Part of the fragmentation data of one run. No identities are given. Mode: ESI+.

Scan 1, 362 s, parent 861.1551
intense [over 30%]: 442.0720, 444.0683 | moderate [10 to 30%]: 443.0738, 445.0724, 446.0673 | faint [up to 10%]: 159.0423, 440.8557, 442.2881, 443.2697, 443.3231, 443.8300, 444.3105, 446.0098, 447.0705, 447.1111, 514.9886, 814.7916, 859.5302

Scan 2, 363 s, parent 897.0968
intense [over 30%]: 444.0692, 474.0156, 476.0137, 478.0108 | moderate [10 to 30%]: 442.0714, 443.0734, 445.0689, 446.0652, 475.0202, 477.0183 | faint [up to 10%]: 311.2077, 442.1339, 444.3096, 447.0634, 473.2652, 474.2735, 477.3277, 479.0135, 480.0076, 481.0150, 482.0134, 482.0581

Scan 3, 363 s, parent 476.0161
intense [over 30%]: 474.0185, 476.0156 | faint [up to 10%]: 416.3155, 473.2764, 473.3260

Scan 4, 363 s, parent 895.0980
intense [over 30%]: 442.0725, 444.0694, 474.0172, 476.0154, 478.0119 | moderate [10 to 30%]: 446.0663, 475.0187, 477.0171 | faint [up to 10%]: 437.9117, 443.0734, 444.3106, 445.0730, 447.0578, 473.2686, 474.2750, 476.9490, 479.0149, 480.0072, 481.0110

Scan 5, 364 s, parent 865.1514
intense [over 30%]: 442.0696, 444.0692, 446.0656 | moderate [10 to 30%]: 443.0740, 445.0707 | faint [up to 10%]: 137.0199, 243.0921, 269.0828, 360.7286, 360.9933, 386.2471, 412.1404, 441.2867, 444.2995, 447.0698, 448.0692, 452.0333, 476.0133, 478.0125, 552.3079, 732.0005, 862.5378

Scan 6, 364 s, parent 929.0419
intense [over 30%]: 474.0167, 476.0146, 478.0119 | moderate [10 to 30%]: 475.0209, 477.0151 | faint [up to 10%]: 442.0659, 473.2703, 473.9634, 475.0970, 477.3323, 479.0145, 480.0088, 480.0443, 481.0084, 481.0479, 481.3741, 482.0539, 514.0244, 567.2441

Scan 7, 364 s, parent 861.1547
intense [over 30%]: 442.0710, 444.0677 | moderate [10 to 30%]: 443.0720, 445.0720, 446.0671, 474.0210, 476.0103, 859.5475 | faint [up to 10%]: 278.8841, 286.9397, 288.6951, 305.1547, 343.2625, 406.2059, 413.2639, 442.2968, 446.1111, 447.2548, 448.1053, 476.0486, 652.6870, 856.5091

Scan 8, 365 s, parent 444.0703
intense [over 30%]: 442.0722, 444.0692 | faint [up to 10%]: 119.0914, 125.0646, 157.0404, 161.1345, 165.0911, 195.1700, 205.1259, 206.0760, 253.1936, 255.7488, 381.2917, 406.0998, 406.2155, 410.1245, 424.2003, 427.3175, 441.2612, 441.2975, 441.3376, 442.2877

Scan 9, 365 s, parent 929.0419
intense [over 30%]: 474.0159, 476.0147, 478.0100 | moderate [10 to 30%]: 475.0197, 477.0172, 480.0417 | faint [up to 10%]: 135.0796, 367.1282, 406.0935, 408.0841, 442.0750, 443.0814, 444.0666, 473.2777, 474.0827, 476.1353, 477.3271, 479.0175, 481.0397, 482.0484, 483.0472, 484.0519

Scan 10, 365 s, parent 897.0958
intense [over 30%]: 442.0700, 444.0699, 474.0157, 476.0132, 478.0081 | moderate [10 to 30%]: 445.0702, 446.0628, 475.0209, 477.0144, 480.0429 | faint [up to 10%]: 226.9547, 362.9653, 442.1939, 443.0750, 444.3116, 448.1141, 473.2601, 479.0139, 480.0125, 481.0140, 482.0420, 568.6723

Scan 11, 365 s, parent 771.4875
intense [over 30%]: 771.4865 | moderate [10 to 30%]: 476.0153 | faint [up to 10%]: 95.1068, 143.0902, 191.0005, 191.0528, 210.1521, 242.1125, 255.1318, 312.2302, 313.2155, 317.2059, 318.1544, 350.8949, 361.2236, 446.0641, 474.0215, 477.0199, 487.3469, 513.3015, 515.9963, 768.5192

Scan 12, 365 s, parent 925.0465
intense [over 30%]: 474.0161, 476.0140, 478.0099 | moderate [10 to 30%]: 475.0209, 477.0147, 922.0099 | faint [up to 10%]: 313.2859, 406.0899, 442.0717, 469.2874, 469.3279, 470.0956, 471.2813, 472.1268, 473.2657, 474.1661, 474.2655, 476.2881, 479.0218, 480.0033, 480.0357, 923.0115

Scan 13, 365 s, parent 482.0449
intense [over 30%]: 480.0424, 482.0406 | moderate [10 to 30%]: 357.2749, 408.0853, 419.2531, 445.0671, 461.2665, 479.0283, 479.3217 | faint [up to 10%]: 115.0743, 147.1172, 267.2155, 337.2174, 344.1772, 419.3131, 446.0652, 446.1035, 451.2188, 452.0434, 465.3305, 466.3286, 479.3011

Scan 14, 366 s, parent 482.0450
intense [over 30%]: 480.0469, 482.0422 | moderate [10 to 30%]: 419.2556, 444.0741, 446.0836 | faint [up to 10%]: 142.1254, 175.1151, 406.0949, 408.0916, 410.0851, 420.2585, 439.3156, 442.0623, 443.0855, 445.0769, 448.0845, 461.3018, 463.3213, 465.3218, 479.0164, 479.3094, 480.3002

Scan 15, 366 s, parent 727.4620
intense [over 30%]: 727.4602 | faint [up to 10%]: 127.0775, 177.1352, 213.1597, 236.0149, 260.9522, 264.1247, 271.0814, 273.1549, 275.1630, 276.1600, 295.2328, 313.1802, 320.3123, 410.2196, 437.2577, 445.0688, 491.1273, 592.1169, 674.3923, 723.5144, 724.2627

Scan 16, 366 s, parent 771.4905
intense [over 30%]: 771.4828 | moderate [10 to 30%]: 294.0032, 317.2087, 430.0892 | faint [up to 10%]: 134.9986, 221.0815, 243.0794, 291.1273, 301.1875, 321.1390, 353.1011, 389.1577, 444.0661, 452.2929, 476.0172, 476.0970, 478.2809, 480.0607, 482.0330, 489.2726, 757.4825, 768.4970

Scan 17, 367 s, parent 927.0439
intense [over 30%]: 474.0196, 476.0134, 478.0449, 480.0466 | moderate [10 to 30%]: 469.2881, 473.2646, 475.0238, 477.0150, 478.0135, 479.0606 | faint [up to 10%]: 288.2892, 339.2043, 442.0664, 450.1458, 467.3244, 469.3265, 471.3020, 475.3071, 479.0130, 505.2813, 509.9924, 923.0195

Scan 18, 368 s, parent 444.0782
intense [over 30%]: 109.1066, 122.0631, 123.1228, 154.1273, 171.1147, 187.1562, 189.1705, 255.2047, 257.1552, 269.1215, 293.2222, 356.3087, 409.3130, 410.1531, 427.3244, 428.3204, 430.3200, 441.2587, 442.0736, 442.2609, 442.2980, 442.3651

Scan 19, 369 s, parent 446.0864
intense [over 30%]: 444.0872, 446.0847 | faint [up to 10%]: 95.0872, 111.0857, 117.0720, 147.1214, 162.1359, 163.1128, 202.0338, 217.1550, 221.1433, 223.1689, 257.1584, 287.2491, 323.1670, 381.2743, 399.2730, 406.7001, 408.3076, 414.1418, 426.3182, 443.3377

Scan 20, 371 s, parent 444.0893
intense [over 30%]: 444.0880 | faint [up to 10%]: 171.1145, 175.1227, 189.1621, 202.8803, 207.1023, 213.1506, 257.1934, 296.2896, 362.2295, 406.2095, 410.2411, 419.1778, 425.2885, 427.3167, 428.2870, 436.2631, 441.0891, 441.2653, 441.7617, 442.0705, 442.2547

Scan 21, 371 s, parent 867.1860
intense [over 30%]: 444.0868, 446.0826 | moderate [10 to 30%]: 445.0866, 447.0881, 448.0801 | faint [up to 10%]: 245.1059, 341.2076, 406.2111, 410.1290, 425.2164, 444.0250, 445.1418, 449.0825, 450.0765, 478.0467, 480.0428, 481.0533, 482.0343, 484.0394, 564.2148, 567.3594, 641.3377

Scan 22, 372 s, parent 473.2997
intense [over 30%]: 473.2989 | moderate [10 to 30%]: 442.0705, 471.2993, 471.3320 | faint [up to 10%]: 107.0875, 124.9399, 179.1455, 187.0789, 187.1100, 189.1322, 192.9136, 203.1896, 225.1637, 245.1132, 266.0391, 269.1933, 273.0561, 339.1601, 444.1707, 454.3686, 457.2914, 470.2815

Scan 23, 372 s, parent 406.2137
intense [over 30%]: 406.2126 | faint [up to 10%]: 142.0898, 147.1143, 165.1191, 181.1110, 207.0310, 225.0443, 239.1461, 247.8802, 253.1111, 259.1679, 269.1868, 277.2280, 279.2659, 287.9141, 309.1471, 318.0015, 340.9875, 345.2482, 347.2291, 375.7177, 382.7272

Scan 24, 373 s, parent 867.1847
intense [over 30%]: 444.0867, 446.0845, 480.0423 | moderate [10 to 30%]: 442.0717, 445.0856, 447.0870, 448.0776, 449.2887, 473.2962, 477.3174, 478.0525, 479.0570, 481.0475, 482.0474 | faint [up to 10%]: 245.0781, 299.1568, 375.2454, 407.2104, 480.7012, 483.3166, 484.0388, 612.3758

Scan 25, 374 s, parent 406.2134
intense [over 30%]: 406.2126 | faint [up to 10%]: 129.0770, 149.0489, 157.1044, 158.1058, 165.1318, 168.0983, 195.1224, 205.1602, 208.9391, 219.1005, 225.1203, 226.0557, 234.1810, 241.1595, 277.1980, 323.1806, 337.9152, 351.2635, 389.3245, 391.3231, 404.2312

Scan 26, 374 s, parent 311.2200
intense [over 30%]: 311.2184 | moderate [10 to 30%]: 159.1224, 190.1707, 252.1400, 282.1895 | faint [up to 10%]: 93.0685, 109.1003, 130.0759, 155.0005, 161.9967, 199.0275, 203.0364, 207.1340, 230.9752, 245.1310, 283.8867, 293.1846, 295.2221, 303.2626, 309.1329, 309.2036

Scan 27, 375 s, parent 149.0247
intense [over 30%]: 135.1056, 149.0235 | moderate [10 to 30%]: 105.9563, 116.0086, 121.0305, 121.0559, 123.9656, 134.0950, 136.1048 | faint [up to 10%]: 105.9721, 108.9858, 109.1022, 110.0123, 122.0301, 124.0149, 133.1183, 133.9609, 137.8545, 138.0579, 142.1274

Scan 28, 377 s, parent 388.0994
intense [over 30%]: 352.1205, 354.1181, 388.0977 | moderate [10 to 30%]: 353.1215 | faint [up to 10%]: 113.0912, 149.0220, 186.9519, 187.9435, 195.8930, 198.0264, 219.0003, 262.8839, 299.7142, 327.1604, 334.2307, 350.1007, 355.1169, 356.1176, 361.2418, 367.7301, 385.2402, 386.0638

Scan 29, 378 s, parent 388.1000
intense [over 30%]: 352.1205, 354.1178, 388.0970 | moderate [10 to 30%]: 353.1269, 386.0647 | faint [up to 10%]: 167.0370, 191.0469, 225.0425, 230.9946, 240.1038, 269.9346, 281.1542, 314.1523, 316.1437, 317.1540, 324.2697, 340.2857, 341.6709, 354.2268, 355.1193, 356.1189, 372.1696

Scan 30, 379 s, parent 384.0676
intense [over 30%]: 352.1224, 384.0660 | moderate [10 to 30%]: 123.1182, 145.0747, 197.0812, 215.1102, 241.1625, 248.9745, 327.1065, 330.6645, 351.1857, 363.2452, 368.1102, 381.1053 | faint [up to 10%]: 135.1140, 144.0890, 181.0091, 285.0948, 333.0968, 338.9106, 366.1264, 370.2375

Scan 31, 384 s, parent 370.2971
intense [over 30%]: 227.1283 | moderate [10 to 30%]: 165.0912, 228.1302, 305.2051 | faint [up to 10%]: 107.0870, 121.0649, 133.0856, 142.0536, 147.0840, 151.0738, 175.1458, 183.1080, 198.0594, 229.1319, 236.2369, 243.1217, 247.2374, 277.2202, 328.1054, 350.2727, 353.2670, 368.1140

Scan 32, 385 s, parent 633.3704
intense [over 30%]: 633.3652 | moderate [10 to 30%]: 335.2110, 544.3202, 545.3231 | faint [up to 10%]: 161.1360, 166.1223, 173.0784, 214.1272, 217.1309, 259.1349, 286.3148, 290.1727, 301.1861, 322.9693, 346.1177, 368.2023, 435.1656, 435.2259, 439.0967, 494.3452, 546.3262, 582.0955

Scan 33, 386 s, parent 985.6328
intense [over 30%]: 633.3655, 634.3691 | moderate [10 to 30%]: 635.3646 | faint [up to 10%]: 198.1463, 234.1558, 270.9777, 293.1768, 316.2462, 375.2537, 376.2540, 435.1593, 465.1394, 497.3268, 537.3591, 544.3236, 612.3796, 635.4265, 636.3631, 637.3885, 671.1944, 843.3188, 942.2664

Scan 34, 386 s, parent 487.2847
intense [over 30%]: 487.2818 | moderate [10 to 30%]: 211.1589, 269.1207, 341.2139, 375.2484, 376.2666, 393.1936, 400.9371, 446.0853, 450.1154, 484.0772 | faint [up to 10%]: 123.8475, 155.0247, 157.1055, 171.1166, 174.1335, 177.1715, 325.8400, 337.1463, 437.2224, 448.1178, 485.0630

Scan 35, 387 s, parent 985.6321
intense [over 30%]: 633.3664, 634.3639 | moderate [10 to 30%]: 375.2510, 635.3654, 636.3730 | faint [up to 10%]: 189.0195, 205.1622, 243.0196, 321.1378, 348.1295, 361.9297, 376.2180, 424.0388, 435.1574, 511.7633, 519.3218, 597.8223, 601.3548, 602.4141, 677.1934, 768.5051, 933.5592

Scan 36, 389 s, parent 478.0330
intense [over 30%]: 476.0330, 478.0306 | faint [up to 10%]: 91.0541, 156.0894, 157.0655, 166.0352, 181.1024, 187.1474, 227.1363, 241.1619, 261.1055, 270.0615, 293.0816, 302.1747, 364.2007, 391.2197, 409.2271, 412.2920, 419.2502, 460.2903, 475.2618, 476.3587

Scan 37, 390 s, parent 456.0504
intense [over 30%]: 155.0260, 190.0199, 191.0040, 192.9993, 227.0603, 232.0283, 234.0229, 267.0340, 293.0327, 327.0090, 328.0131, 329.0046, 330.0126, 331.0067, 362.9846, 364.9821, 365.9901, 366.9807, 412.0466, 422.0220, 424.0215, 456.0446

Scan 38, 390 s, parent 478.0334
intense [over 30%]: 476.0313, 478.0281 | moderate [10 to 30%]: 475.2651 | faint [up to 10%]: 130.1603, 131.0872, 153.0515, 155.0647, 163.0818, 175.9552, 177.1291, 205.0992, 227.1302, 230.1660, 264.0652, 300.2061, 336.6605, 345.2285, 372.2644, 401.2718, 423.3667, 459.3470, 463.3387

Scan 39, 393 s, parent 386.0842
intense [over 30%]: 386.0821 | moderate [10 to 30%]: 126.0361, 147.0872, 225.0480, 225.0928, 243.1467, 249.1027, 318.2346, 330.3273, 341.1804, 342.1778, 345.1842 | faint [up to 10%]: 107.0853, 141.9541, 185.1087, 267.8490, 304.2362, 307.2318, 316.1367, 337.0296, 343.2276, 384.2143

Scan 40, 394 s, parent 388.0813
intense [over 30%]: 386.0807, 388.0796 | moderate [10 to 30%]: 385.2340 | faint [up to 10%]: 101.9470, 124.9929, 133.1067, 134.0887, 220.9179, 221.1250, 227.1751, 232.9123, 265.1983, 267.1981, 281.2536, 291.8871, 306.0297, 308.8976, 311.2522, 331.2066, 349.1548, 353.2716, 374.9107

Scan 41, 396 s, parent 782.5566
intense [over 30%]: 430.2930 | moderate [10 to 30%]: 375.2503, 431.2951 | faint [up to 10%]: 226.9485, 284.7013, 315.2283, 317.2097, 325.1798, 369.2458, 376.2536, 389.2505, 392.2398, 404.2592, 416.8337, 432.2976, 446.0963, 465.9986, 480.0527, 481.0488, 514.0571, 779.0049, 779.3826

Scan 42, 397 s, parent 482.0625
intense [over 30%]: 444.0860, 445.0886, 446.0826, 448.0826, 480.0486 | moderate [10 to 30%]: 447.0861 | faint [up to 10%]: 177.0880, 222.8324, 326.1381, 347.2424, 352.1241, 363.6689, 390.1770, 404.3067, 436.3336, 437.3354, 449.0865, 450.0780, 456.7874, 479.0434, 479.2799, 480.2772

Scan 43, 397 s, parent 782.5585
intense [over 30%]: 430.2924, 431.2954 | moderate [10 to 30%]: 375.2486 | faint [up to 10%]: 158.0194, 197.1308, 235.1342, 281.1666, 326.2279, 332.1827, 333.2374, 369.2377, 376.2541, 432.2958, 444.0876, 446.0868, 478.0504, 480.0522, 481.0569, 482.0638, 509.2541, 525.1826, 627.3139

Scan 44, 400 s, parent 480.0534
intense [over 30%]: 444.0875, 446.0841, 478.0486, 480.0472 | moderate [10 to 30%]: 445.0870, 478.2682 | faint [up to 10%]: 131.0865, 179.1155, 224.2069, 402.2451, 438.2716, 441.3121, 447.0904, 448.0946, 462.6838, 462.9535, 465.3268, 467.3196, 475.9820, 477.2722, 477.3133, 477.3483

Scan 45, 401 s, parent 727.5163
intense [over 30%]: 375.2516 | moderate [10 to 30%]: 376.2527 | faint [up to 10%]: 119.0825, 124.8327, 164.9907, 207.1018, 244.1032, 269.1890, 270.3198, 287.1606, 343.1722, 370.8953, 376.1908, 377.2600, 378.2715, 399.2417, 409.1948, 415.1776, 485.3086, 487.2831, 665.6336, 725.2827

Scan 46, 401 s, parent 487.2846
intense [over 30%]: 487.2803 | moderate [10 to 30%]: 448.0792, 484.0723, 485.2885 | faint [up to 10%]: 99.0131, 123.1157, 157.0605, 207.1734, 232.0385, 238.1800, 302.1573, 314.1692, 331.2428, 347.2552, 359.2141, 360.2394, 395.2245, 446.0899, 467.0943, 469.3103, 480.8304, 485.3504

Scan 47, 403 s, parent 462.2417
intense [over 30%]: 227.1056, 429.2787, 447.2897, 462.2372 | moderate [10 to 30%]: 147.0806, 149.0966, 195.1173, 223.1116, 241.1213, 259.1258, 448.2920 | faint [up to 10%]: 119.0855, 145.1001, 161.1345, 165.0895, 197.1320, 199.1113, 211.1479, 235.1493, 311.2075, 390.2479, 430.2845

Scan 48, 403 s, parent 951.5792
intense [over 30%]: 487.2808 | moderate [10 to 30%]: 488.2901, 489.2901, 948.5952 | faint [up to 10%]: 143.0871, 224.1949, 288.9504, 313.2174, 325.0646, 368.1526, 375.2503, 447.2943, 479.7704, 485.3259, 488.0986, 495.9876, 515.2754, 549.3207, 626.2529, 726.9875, 764.1143, 951.5724

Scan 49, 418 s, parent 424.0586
intense [over 30%]: 386.0806, 387.0874, 388.0808, 389.0793 | moderate [10 to 30%]: 171.0854, 195.1190, 386.0103, 387.7458, 390.0840, 407.3167, 421.2405, 421.2732, 422.1991 | faint [up to 10%]: 159.0366, 169.0821, 183.1188, 197.1313, 218.1583, 227.1965, 288.9243, 391.1447, 392.0621

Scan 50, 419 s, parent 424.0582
intense [over 30%]: 386.0817, 388.0787, 390.0772 | moderate [10 to 30%]: 387.0807, 389.0846 | faint [up to 10%]: 143.0727, 145.1053, 169.1052, 187.1498, 204.9794, 260.1638, 277.0874, 288.9637, 309.1945, 323.2147, 339.2683, 346.2565, 361.0853, 389.1241, 391.0735, 393.7735, 422.1897

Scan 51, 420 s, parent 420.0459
intense [over 30%]: 386.0815, 388.0787, 420.0408 | moderate [10 to 30%]: 387.0800 | faint [up to 10%]: 97.0685, 111.0854, 120.0877, 121.0644, 143.0800, 150.0631, 181.1585, 237.1829, 239.1821, 343.2209, 355.3501, 384.7096, 385.8148, 386.1445, 391.7312, 405.3065, 418.2482, 418.3337

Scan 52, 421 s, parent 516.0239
intense [over 30%]: 478.0485, 480.0473, 482.0403 | moderate [10 to 30%]: 195.0356, 224.1592, 369.2416, 409.3315, 467.3521, 473.3158, 479.0530, 479.3042, 481.0398, 513.3125, 514.0201, 514.3032, 514.3695, 516.0234 | faint [up to 10%]: 149.1334, 157.1053, 232.1233, 245.0678, 348.6900

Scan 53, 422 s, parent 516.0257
intense [over 30%]: 478.0482, 480.0447, 482.0429 | moderate [10 to 30%]: 479.0483, 481.0481, 514.0239, 516.0221 | faint [up to 10%]: 185.0950, 245.1175, 275.0741, 315.1028, 340.2441, 388.9594, 391.1011, 479.0926, 482.3101, 483.0449, 484.0377, 513.1464, 513.3355, 514.3024, 514.3596

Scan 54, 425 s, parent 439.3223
intense [over 30%]: 439.3180 | moderate [10 to 30%]: 251.1804, 437.2336 | faint [up to 10%]: 144.0762, 161.1358, 179.1097, 179.1790, 218.1137, 221.1362, 227.1279, 232.1319, 263.1601, 268.2163, 273.1859, 281.1460, 341.6728, 371.1895, 393.4177, 396.2565, 400.2432, 421.3371, 437.3056

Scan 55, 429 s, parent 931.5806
intense [over 30%]: 381.2411, 913.5588 | moderate [10 to 30%]: 176.0799, 327.2307, 329.2097, 382.2463, 389.2676, 465.3013, 687.8945, 707.3913, 895.5532, 914.5569, 915.5638 | faint [up to 10%]: 256.1735, 267.1452, 293.1503, 313.2226, 396.2701, 415.1845, 439.2874, 761.4652, 916.5636

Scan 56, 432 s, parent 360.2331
intense [over 30%]: 360.2286 | moderate [10 to 30%]: 309.1795 | faint [up to 10%]: 158.9670, 197.1549, 199.1523, 210.1127, 219.1784, 226.9495, 227.1682, 229.1097, 259.2011, 277.2091, 288.8849, 314.3229, 317.2542, 322.2854, 327.2235, 343.2186

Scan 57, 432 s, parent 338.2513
intense [over 30%]: 200.1084, 338.2474 | moderate [10 to 30%]: 147.1146, 165.1280, 201.1096, 214.1205, 282.1740, 308.2552 | faint [up to 10%]: 105.0712, 149.0283, 202.1088, 212.2466, 225.1454, 235.0600, 271.1862, 276.0872, 295.2883, 316.2378, 319.2188, 331.2558, 336.2099, 336.2589

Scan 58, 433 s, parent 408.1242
intense [over 30%]: 406.1232, 408.1194 | moderate [10 to 30%]: 370.1468, 372.1432 | faint [up to 10%]: 159.1161, 160.0814, 198.0950, 204.9331, 277.1825, 308.7387, 333.2541, 334.1734, 336.1626, 349.0973, 359.2174, 371.1472, 374.1395, 375.1501, 389.3206, 405.2566, 405.3246, 406.2919

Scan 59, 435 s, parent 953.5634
intense [over 30%]: 953.5519 | moderate [10 to 30%]: 213.0941, 473.2633 | faint [up to 10%]: 226.9495, 247.1052, 431.2915, 450.2730, 474.2652, 476.3024, 493.1583, 528.3090, 530.3508, 539.3702, 579.3460, 661.8325, 665.1127, 759.4053, 785.2394, 801.4362, 821.4897, 908.7710, 950.5330

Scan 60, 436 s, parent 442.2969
intense [over 30%]: 442.2934 | faint [up to 10%]: 109.1037, 124.1196, 149.1134, 174.0987, 204.0626, 207.1008, 214.9191, 220.9377, 229.1821, 247.1239, 253.0996, 289.1895, 328.1871, 345.2435, 382.3273, 404.0854, 405.3182, 425.3070, 427.3234, 439.3216, 440.3206

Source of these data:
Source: Cyanobacteria
Mass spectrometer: maXis
Preparation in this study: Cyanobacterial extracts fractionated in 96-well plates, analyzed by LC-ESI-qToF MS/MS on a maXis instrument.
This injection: method: LC-ESI-qToF MS/MS, maXis
Dataset: Cyanobacteria
Repository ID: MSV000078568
